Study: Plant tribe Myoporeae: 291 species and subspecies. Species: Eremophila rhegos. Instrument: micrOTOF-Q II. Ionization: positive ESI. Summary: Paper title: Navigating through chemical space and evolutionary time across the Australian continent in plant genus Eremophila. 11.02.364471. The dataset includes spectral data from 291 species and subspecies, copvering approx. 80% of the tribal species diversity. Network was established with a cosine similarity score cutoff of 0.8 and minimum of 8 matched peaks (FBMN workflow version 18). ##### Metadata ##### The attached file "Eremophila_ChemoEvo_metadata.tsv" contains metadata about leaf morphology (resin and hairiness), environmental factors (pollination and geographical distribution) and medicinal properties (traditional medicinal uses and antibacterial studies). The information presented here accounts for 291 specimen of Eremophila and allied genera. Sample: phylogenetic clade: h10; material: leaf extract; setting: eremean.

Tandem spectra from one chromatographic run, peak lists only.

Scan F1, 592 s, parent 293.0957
Strong, 50-100%:
147.0797
Medium, 15-50%:
135.0793,137.0601,107.0856,175.0769,109.1002,119.0835,83.0125,105.0698,111.0445,165.0920,123.0426,91.0550,159.0788

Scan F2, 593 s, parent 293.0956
Strong, 50-100%:
147.0797,107.0856
Medium, 15-50%:
137.0611,119.0869,135.0797,81.0702,165.0906,83.0116,187.0773,131.0842,109.1017,111.0432,137.0982,175.0715

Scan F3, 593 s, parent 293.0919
Strong, 50-100%:
135.0785,147.0815,81.0685,107.0853,137.0590
Medium, 15-50%:
119.0826,91.0540,175.0767,109.1007,165.0917,131.0843,109.0648,83.0136,83.0495

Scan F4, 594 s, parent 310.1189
Strong, 50-100%:
135.0802
Medium, 15-50%:
147.0801,163.0746,107.0858,229.0837,137.0606,175.0750,193.0846,187.0730,201.0872,159.0749,123.0420,165.0898,83.0511

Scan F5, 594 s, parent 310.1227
Strong, 50-100%:
135.0801
Medium, 15-50%:
163.0747,107.0852,147.0775,187.0753,175.0730,229.0855,193.0860,201.0898
Weak, 0-15%:
91.0547,119.0859,257.0795,81.0703,149.0590

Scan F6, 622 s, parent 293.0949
Strong, 50-100%:
147.0804
Medium, 15-50%:
137.0603,109.1013,111.0445,119.0848,165.0919,123.0450,148.0853,81.0687,175.0724
Weak, 0-15%:
109.0671,91.0548,83.0111,93.0711

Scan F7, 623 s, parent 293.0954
Strong, 50-100%:
147.0805
Medium, 15-50%:
137.0582,119.0857,109.0999,123.0438,165.0919,193.0846
Weak, 0-15%:
91.0537,109.0663,187.0716,137.0944,111.0452,81.0670,175.0802

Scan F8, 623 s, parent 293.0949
Strong, 50-100%:
147.0795
Medium, 15-50%:
137.0595,165.0891,119.0866,109.1007,193.0855,81.0696
Weak, 0-15%:
123.0455,111.0425,137.0952,175.0802,113.0238,121.0660,83.0130

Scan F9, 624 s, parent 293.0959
Strong, 50-100%:
147.0796
Medium, 15-50%:
119.0856,137.0591,109.1008,165.0912,81.0698,193.0830
Weak, 0-15%:
123.0436,95.0851,109.0671,91.0540,137.0947,175.0758,83.0128

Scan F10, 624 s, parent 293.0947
Strong, 50-100%:
147.0814
Medium, 15-50%:
137.0594,165.0887,109.1004,81.0706,119.0858,137.0968
Weak, 0-15%:
111.0423,151.0770,83.0125,109.0650,123.0454,125.0602,175.0762

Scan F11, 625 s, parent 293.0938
Strong, 50-100%:
147.0807
Medium, 15-50%:
109.1009,119.0866,165.0875,131.0857,109.0627,137.0573,83.0130,175.0715,123.0434
Weak, 0-15%:
91.0544,137.0985,193.0909,81.0681

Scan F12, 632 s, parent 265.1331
Strong, 50-100%:
83.0487
Weak, 0-15%:
84.0501,123.0797,107.0809,129.0690,119.0818,113.0238,121.0602,144.1208

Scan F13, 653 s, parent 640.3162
Strong, 50-100%:
99.0453
Weak, 0-15%:
100.0465,640.3147,347.1728,419.1772,303.1819

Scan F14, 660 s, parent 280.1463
Strong, 50-100%:
133.0638,147.0794
Medium, 15-50%:
199.1113,81.0341,97.0264,148.0867,245.1151,146.0734,105.0697,137.0595
Weak, 0-15%:
159.0828,177.0905,91.0526,227.1081

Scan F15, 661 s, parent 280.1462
Strong, 50-100%:
133.0643,147.0800
Medium, 15-50%:
105.0705,137.0587,199.1127,81.0340,146.0721,227.1086,135.0802,97.0284,119.0857
Weak, 0-15%:
245.1162,148.0873,181.1000

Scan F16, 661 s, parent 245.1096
Strong, 50-100%:
133.0641,105.0704,81.0329,97.0286
Medium, 15-50%:
129.0703,81.0698,91.0534,117.0682,147.0820,79.0529,199.1088,119.0848,131.0863,128.0610

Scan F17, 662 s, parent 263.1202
Strong, 50-100%:
133.0657,105.0691,97.0281,147.0818
Medium, 15-50%:
81.0331,129.0694,135.0811,199.1108,79.0533,119.0852,131.0875,146.0728,107.0866,117.0712

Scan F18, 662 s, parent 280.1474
Strong, 50-100%:
133.0650,147.0802
Medium, 15-50%:
105.0703,199.1118,81.0332,135.0795,137.0600,97.0282,227.1052,148.0848
Weak, 0-15%:
181.1013,245.1170,134.0678,129.0695

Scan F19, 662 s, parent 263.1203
Strong, 50-100%:
133.0639,105.0702,147.0806,97.0274
Medium, 15-50%:
81.0333,129.0695,119.0859,146.0699,135.0804,91.0538,131.0843,199.1104,81.0686,79.0540

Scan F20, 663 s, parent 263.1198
Strong, 50-100%:
133.0648,105.0699,147.0802
Medium, 15-50%:
97.0287,81.0328,119.0845,135.0804,146.0719,129.0705,91.0542,199.1121,131.0848,117.0704,148.0865

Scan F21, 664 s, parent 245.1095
Strong, 50-100%:
105.0701,133.0646
Medium, 15-50%:
147.0806,97.0285,129.0705,81.0333,91.0543,143.0836,119.0845,81.0695,117.0694,137.0585,199.1119,156.0928

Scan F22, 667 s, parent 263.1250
Strong, 50-100%:
133.0647,105.0693,147.0796
Medium, 15-50%:
97.0276,81.0349,119.0840,146.0709,129.0700,135.0795,131.0846,91.0537,199.1131,171.1145,117.0701

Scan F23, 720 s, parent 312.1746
Strong, 50-100%:
151.0755
Weak, 0-15%:
152.0784,133.0650,109.0640,123.0822,129.0546,171.0783,81.0341,245.1223,165.0606,81.0710,105.0651,113.0639,93.0762

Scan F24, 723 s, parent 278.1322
Strong, 50-100%:
146.0716,151.0766,133.0636
Medium, 15-50%:
175.0785,105.0719,109.0642,137.0591,147.0827,215.1030,131.0870,243.1007,81.0343,123.0435,123.0794

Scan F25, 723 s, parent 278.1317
Strong, 50-100%:
151.0747,133.0639
Medium, 15-50%:
146.0745,109.0656,123.0434,105.0708,147.0797,197.0953,175.0781,81.0321,173.0990
Weak, 0-15%:
169.0975,201.0907,215.1047

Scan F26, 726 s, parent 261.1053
Strong, 50-100%:
151.0743,157.0638,203.0693,105.0686
Medium, 15-50%:
147.0792,185.0607,173.0945,145.1017,133.0644,159.0793,129.0698,155.0858,109.0690,172.0868

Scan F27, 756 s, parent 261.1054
Strong, 50-100%:
151.0763,147.0791,133.0662,79.0551,129.0689,185.0616,81.0706,157.0649,107.0490,173.0962
Medium, 15-50%:
203.0695,123.0456,159.0814,105.0707

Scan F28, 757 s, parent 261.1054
Strong, 50-100%:
151.0754,105.0705,147.0806,133.0651
Medium, 15-50%:
175.0750,159.0815,129.0695,173.0955,157.0662,123.0433,79.0542,119.0855,107.0494,145.1009

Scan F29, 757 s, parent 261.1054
Strong, 50-100%:
151.0757,133.0646,105.0698,147.0807,159.0809,203.0692
Medium, 15-50%:
173.0958,175.0767,185.0616,129.0695,81.0697,119.0855,79.0537,107.0496

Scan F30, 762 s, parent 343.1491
Strong, 50-100%:
251.1425,95.0871,215.0714,325.1425,297.1530
Medium, 15-50%:
213.0903,227.0712,199.0771,69.0708,241.0829,243.0651,279.1363,201.0585,209.0903

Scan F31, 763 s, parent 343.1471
Strong, 50-100%:
95.0856,325.1453,213.0892,251.1458,215.0716,297.1477
Medium, 15-50%:
199.0738,241.0850,279.1377,69.0692,201.0544,223.0727,185.0997,227.1017

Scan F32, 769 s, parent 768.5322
Strong, 50-100%:
376.2571,393.2849
Medium, 15-50%:
377.2599,394.2884
Weak, 0-15%:
395.2860,378.2632

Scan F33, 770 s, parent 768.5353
Strong, 50-100%:
376.2603,393.2902
Medium, 15-50%:
377.2668,394.2892
Weak, 0-15%:
378.2720,395.2900

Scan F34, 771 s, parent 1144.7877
Strong, 50-100%:
393.2845
Medium, 15-50%:
768.5255,394.2902,769.5410
Weak, 0-15%:
751.5126,376.2557,395.3018,768.6524,395.3639,815.7600,752.5443

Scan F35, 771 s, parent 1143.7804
Strong, 50-100%:
393.2853
Medium, 15-50%:
394.2916,768.5385
Weak, 0-15%:
751.5172,769.5358,376.2557,769.6523,770.5368,395.2554

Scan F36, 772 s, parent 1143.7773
Strong, 50-100%:
393.2863
Medium, 15-50%:
394.2908
Weak, 0-15%:
768.5292,751.5742,752.5245,751.5026,769.5492,377.2691,393.4169,493.4325,376.3136,410.4634,606.3550,572.9955

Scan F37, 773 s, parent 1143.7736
Strong, 50-100%:
393.2857
Medium, 15-50%:
394.2933
Weak, 0-15%:
768.5418,376.2605,751.5120,395.2905,769.5827,521.2795,377.3383,339.8360,752.5167

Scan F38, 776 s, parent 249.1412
Strong, 50-100%:
95.0133
Medium, 15-50%:
83.0482,147.0808
Weak, 0-15%:
91.0555,119.0840,121.0979,165.0847,97.0634,175.0814,105.0658,96.0194,148.0828,143.0818,154.0937

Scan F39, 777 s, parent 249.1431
Strong, 50-100%:
95.0129
Medium, 15-50%:
83.0501,147.0826
Weak, 0-15%:
81.0690,119.0838,121.1035,129.0693,91.0532,67.0547,85.0628,79.0563,84.0534,96.0206,107.0458

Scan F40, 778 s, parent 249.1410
Strong, 50-100%:
95.0130
Medium, 15-50%:
83.0488,147.0815
Weak, 0-15%:
119.0867,129.0700,81.0714,96.0155,93.0704,121.1007,105.0713,148.0834,151.0761,79.0524,67.0184

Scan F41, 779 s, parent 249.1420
Strong, 50-100%:
95.0133
Medium, 15-50%:
83.0493,147.0816
Weak, 0-15%:
119.0856,129.0703,121.1014,96.0142,91.0541,79.0546,93.0710,81.0698,151.0743,105.0700,148.0818

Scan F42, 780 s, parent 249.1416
Strong, 50-100%:
95.0130
Medium, 15-50%:
83.0494,147.0811
Weak, 0-15%:
121.1025,119.0858,96.0173,93.0691,151.0806,79.0535,81.0690,129.0721,148.0887,105.0666,91.0545

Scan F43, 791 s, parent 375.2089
Strong, 50-100%:
293.1904,292.2024,297.1909,67.0557,95.0487,83.0480,302.1838,227.1146,211.1167
Medium, 15-50%:
189.0945,143.0867,177.0773,69.0695,95.0860

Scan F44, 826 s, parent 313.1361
Strong, 50-100%:
217.0495
Medium, 15-50%:
257.0813,213.0541,243.0661,231.0686,83.0144,173.0587,69.0696,218.0503,95.0839,239.0737,253.1253,159.0451,227.0719

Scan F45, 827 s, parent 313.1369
Strong, 50-100%:
217.0503
Medium, 15-50%:
69.0697,257.0793,231.0650,83.0107,213.0552,173.0612,243.0641,159.0461,253.1216,218.0563,239.0667,295.1399,95.0824

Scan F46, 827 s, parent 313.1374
Strong, 50-100%:
217.0486
Medium, 15-50%:
231.0632,69.0686,173.0618,243.0647,213.0516,257.0762,83.0119,253.1246,95.0861,159.0443,239.0694,227.0819,258.0874

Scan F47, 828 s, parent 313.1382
Strong, 50-100%:
217.0500
Medium, 15-50%:
95.0855,231.0677,69.0687,159.0438,213.0509,173.0634,227.0679,243.0682,239.0742,257.0844,83.0136,295.1299,211.0717

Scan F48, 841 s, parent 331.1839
Strong, 50-100%:
109.1007
Medium, 15-50%:
313.1848,205.0866,228.0754,229.0881,231.1006,67.0528,225.0917
Weak, 0-15%:
187.0789,217.0841,81.0702,243.0977,69.0691,247.1025

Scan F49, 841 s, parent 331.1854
Strong, 50-100%:
109.1007
Medium, 15-50%:
205.0899,313.1804,67.0535,229.0871
Weak, 0-15%:
331.1897,110.1086,187.0760,261.1110,228.0752,145.0673,231.1017,211.0787,301.1726

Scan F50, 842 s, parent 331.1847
Strong, 50-100%:
109.1024
Medium, 15-50%:
67.0527,110.1033,159.0804,331.1868,313.1748,187.0693,205.0856,229.0901
Weak, 0-15%:
243.0997,201.0863,261.1212,81.0693,298.1495

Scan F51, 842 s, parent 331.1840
Strong, 50-100%:
109.1011
Medium, 15-50%:
205.0856,187.0773,313.1756
Weak, 0-15%:
67.0534,243.1049,331.1869,229.0867,197.0924,81.0715,159.0792,217.0901,257.1199,110.1004

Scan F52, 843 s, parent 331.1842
Strong, 50-100%:
109.1012
Medium, 15-50%:
67.0541
Weak, 0-15%:
205.0867,313.1826,81.0694,159.0806,229.0861,110.1020,331.1884,187.0762,199.0755,243.1050,314.1800,95.0862

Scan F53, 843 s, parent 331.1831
Strong, 50-100%:
109.1016
Medium, 15-50%:
205.0823,313.1868
Weak, 0-15%:
331.1843,229.0854,67.0551,261.1182,243.1013,110.1055,187.0759,217.0880,81.0682,159.0787,199.0848

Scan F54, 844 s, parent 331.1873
Strong, 50-100%:
109.1010
Medium, 15-50%:
313.1811,67.0534
Weak, 0-15%:
205.0895,229.0839,187.0765,243.1013,230.0864,83.0862,225.1001,110.1036,81.0673,257.1195,314.1890

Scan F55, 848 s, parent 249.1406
Strong, 50-100%:
95.0135
Medium, 15-50%:
85.0632,99.0435,121.0997,93.0690,83.0474
Weak, 0-15%:
165.0956,167.0729,147.0782,105.0673,71.0503,94.0729,122.1031,91.0595

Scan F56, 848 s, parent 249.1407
Strong, 50-100%:
95.0136
Medium, 15-50%:
121.1016,99.0442,85.0672
Weak, 0-15%:
96.0186,93.0714,165.0928,105.0704,109.0659,149.0579,119.0885,167.0659,83.0497,121.0631

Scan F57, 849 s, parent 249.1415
Strong, 50-100%:
95.0137
Medium, 15-50%:
121.1008,85.0657,99.0457
Weak, 0-15%:
93.0701,167.0699,83.0477,165.0933,147.0773,96.0178,105.0690,79.0562,71.0478,91.0582

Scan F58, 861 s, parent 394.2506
Strong, 50-100%:
376.2564
Medium, 15-50%:
299.2067,177.0918,189.0950,377.2704,317.2067,171.0825,215.1033
Weak, 0-15%:
300.2025,217.1396,191.1177,229.1187,208.1566,109.0996

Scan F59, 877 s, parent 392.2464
Strong, 50-100%:
376.2596
Medium, 15-50%:
308.1964,377.2654
Weak, 0-15%:
224.1272,207.1092,374.2354,57.0734,309.1808

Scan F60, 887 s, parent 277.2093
Strong, 50-100%:
93.0693
Medium, 15-50%:
79.0548,91.0536,135.1173,121.1038,107.0850,81.0682,95.0866
Weak, 0-15%:
67.0541,69.0668,94.0701,77.0373,133.0986,109.0990

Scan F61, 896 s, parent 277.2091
Strong, 50-100%:
93.0694,79.0536
Medium, 15-50%:
107.0874,121.1010,91.0545,135.1203,95.0867,81.0699,105.0699,119.0838,67.0535
Weak, 0-15%:
77.0400,69.0711,109.0992

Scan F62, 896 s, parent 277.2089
Strong, 50-100%:
93.0708,79.0547
Medium, 15-50%:
107.0868,135.1164,121.0993,91.0529,105.0685,81.0692
Weak, 0-15%:
95.0867,94.0736,77.0388,67.0549,119.0885,109.1023

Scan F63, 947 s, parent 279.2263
Strong, 50-100%:
81.0701,67.0545,95.0861
Medium, 15-50%:
109.1006,93.0699
Weak, 0-15%:
82.0729,79.0539,69.0683,107.0892,149.1349,95.0136,83.0906,96.0887,159.1309

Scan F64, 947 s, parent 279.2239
Strong, 50-100%:
81.0699,67.0546,95.0863
Medium, 15-50%:
109.1024
Weak, 0-15%:
68.0575,107.0859,83.0870,135.1176,82.0745,79.0500,105.0660,123.1187,93.0682,121.1041

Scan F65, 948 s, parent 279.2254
Strong, 50-100%:
81.0696,95.0851,67.0539
Medium, 15-50%:
109.1003,93.0688
Weak, 0-15%:
107.0866,123.1169,135.1168,83.0867,65.0363,79.0570,69.0704,105.0667,91.0536

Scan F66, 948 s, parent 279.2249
Strong, 50-100%:
81.0696,95.0857,67.0556
Medium, 15-50%:
79.0533,109.1012,107.0854,68.0566
Weak, 0-15%:
123.1144,119.0888,149.1368,135.1159,69.0681,93.0737,149.1009

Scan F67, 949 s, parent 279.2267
Strong, 50-100%:
81.0705,67.0539,95.0857
Medium, 15-50%:
109.1020
Weak, 0-15%:
79.0546,93.0722,107.0851,91.0521,123.1161,131.0840,96.0868,121.1047,95.1188,148.1203

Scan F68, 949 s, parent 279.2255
Strong, 50-100%:
81.0695,95.0851,67.0546
Medium, 15-50%:
79.0548,109.1007,83.0859
Weak, 0-15%:
93.0694,107.0872,121.0993,123.1155,135.1153,82.0739,96.0912,110.1067

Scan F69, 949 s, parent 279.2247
Strong, 50-100%:
81.0704,67.0538,95.0862
Medium, 15-50%:
109.1017
Weak, 0-15%:
93.0709,79.0609,135.1162,123.1143,131.0887,121.1032,83.0846,133.0605,95.0481,166.0959

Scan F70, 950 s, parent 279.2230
Strong, 50-100%:
81.0701,95.0850,67.0544
Medium, 15-50%:
109.0996,107.0831
Weak, 0-15%:
79.0542,93.0690,121.0976,135.1139,68.0576,96.0880,82.0739,105.0679,133.0653

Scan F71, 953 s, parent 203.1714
Strong, 50-100%:
105.0706,119.0852,91.0533,147.1175
Medium, 15-50%:
133.1018,95.0866,93.0700,109.1006,81.0698,106.0708
Weak, 0-15%:
67.0545,79.0539,107.0869,121.1006

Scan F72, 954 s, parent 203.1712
Strong, 50-100%:
105.0703,119.0858,147.1174
Medium, 15-50%:
91.0556,133.1013,81.0702,95.0855,93.0700,109.1009,107.0878,69.0705,161.1306
Weak, 0-15%:
145.0991,148.1201

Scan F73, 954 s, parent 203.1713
Strong, 50-100%:
105.0705,147.1181,119.0860
Medium, 15-50%:
133.1005,91.0551,81.0694,95.0852,93.0707,109.1021,161.1311,107.0843,121.1019,79.0540,69.0699

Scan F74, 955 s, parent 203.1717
Strong, 50-100%:
105.0701,147.1161,119.0858
Medium, 15-50%:
91.0543,133.1018,95.0852,67.0542,81.0695,93.0702,107.0856,109.1009
Weak, 0-15%:
79.0542,161.1328,121.1009

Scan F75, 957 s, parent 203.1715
Strong, 50-100%:
105.0700,147.1173
Medium, 15-50%:
119.0857,133.1014,91.0550,95.0852,81.0701,67.0541,109.1007,93.0701
Weak, 0-15%:
161.1327,79.0546,107.0850,145.1010

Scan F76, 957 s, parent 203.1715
Strong, 50-100%:
105.0701,147.1168,119.0855
Medium, 15-50%:
133.1011,91.0546,95.0862,81.0702,93.0704,79.0548,109.1016
Weak, 0-15%:
67.0545,107.0859,121.1003,161.1324

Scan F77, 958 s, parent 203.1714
Strong, 50-100%:
105.0701,147.1172,119.0855
Medium, 15-50%:
91.0549,133.1013,95.0858,81.0702,93.0696,67.0540,107.0852,109.1015
Weak, 0-15%:
79.0548,161.1321,121.1016

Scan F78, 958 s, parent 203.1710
Strong, 50-100%:
105.0701,147.1172,119.0860
Medium, 15-50%:
133.1012,91.0546,95.0856,81.0700,93.0703,79.0540,67.0547,107.0850,109.1022
Weak, 0-15%:
161.1329,121.1016

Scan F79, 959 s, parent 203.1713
Strong, 50-100%:
105.0701,119.0856,147.1171
Medium, 15-50%:
133.1009,91.0552,95.0859,81.0699,93.0706,67.0548,107.0850,79.0538
Weak, 0-15%:
161.1331,109.1006,145.1006

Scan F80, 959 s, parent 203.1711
Strong, 50-100%:
105.0701,147.1170
Medium, 15-50%:
119.0856,133.1012,91.0547,95.0856,81.0704,67.0544,109.1004,93.0709,79.0544
Weak, 0-15%:
107.0858,161.1325,69.0700

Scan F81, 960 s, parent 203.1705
Strong, 50-100%:
105.0700,147.1168
Medium, 15-50%:
119.0858,91.0549,133.1015,81.0701,95.0864,79.0537,109.1016,107.0864
Weak, 0-15%:
93.0706,67.0538,161.1325,69.0699

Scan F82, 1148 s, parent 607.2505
Strong, 50-100%:
607.2585
Weak, 0-15%:
547.2490,520.2393

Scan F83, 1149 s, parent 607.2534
Strong, 50-100%:
607.2604
Weak, 0-15%:
579.2569,547.2741,548.2329,243.1447,590.2780,276.1715

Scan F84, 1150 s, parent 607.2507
Strong, 50-100%:
607.2533
Weak, 0-15%:
547.2496,548.2321,548.3101,340.2281,579.2576,487.2411

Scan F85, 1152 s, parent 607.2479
Strong, 50-100%:
607.2551
Weak, 0-15%:
547.2371,127.1469,548.2667,580.2585

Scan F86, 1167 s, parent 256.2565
Strong, 50-100%:
88.0752
Medium, 15-50%:
102.0931,116.1054,74.0617,71.0868,69.0726
Weak, 0-15%:
97.0544,117.1140,158.1531,121.1132

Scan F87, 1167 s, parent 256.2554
Strong, 50-100%:
88.0757,102.0938
Medium, 15-50%:
71.0857,100.0744
Weak, 0-15%:
93.0701,69.0661,84.0870,116.1155,85.1006,111.0756

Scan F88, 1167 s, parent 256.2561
Strong, 50-100%:
88.0756,102.0907
Medium, 15-50%:
116.1042,74.0601,83.0843,69.0700
Weak, 0-15%:
71.0853,200.1905,85.0989,111.1199,86.0548,158.1689,149.1403,237.2161

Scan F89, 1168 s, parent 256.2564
Strong, 50-100%:
88.0754,102.0913
Medium, 15-50%:
69.0671,71.0836,74.0629,83.0836
Weak, 0-15%:
97.1004,144.1383,116.1127,86.0584,85.1018,130.1279,89.0813,172.1800

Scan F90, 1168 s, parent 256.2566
Strong, 50-100%:
88.0753,102.0940
Medium, 15-50%:
74.0606,69.0685,85.1003,95.0867,71.0830
Weak, 0-15%:
83.0872,116.1041,86.0573,97.0996,144.1428,186.1873,81.0704

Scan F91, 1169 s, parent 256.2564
Strong, 50-100%:
88.0751
Medium, 15-50%:
102.0914,74.0604,71.0845,116.1071,83.0873,69.0715,130.1202
Weak, 0-15%:
71.0464,144.1352,186.1791,85.1039,103.0938,70.0713
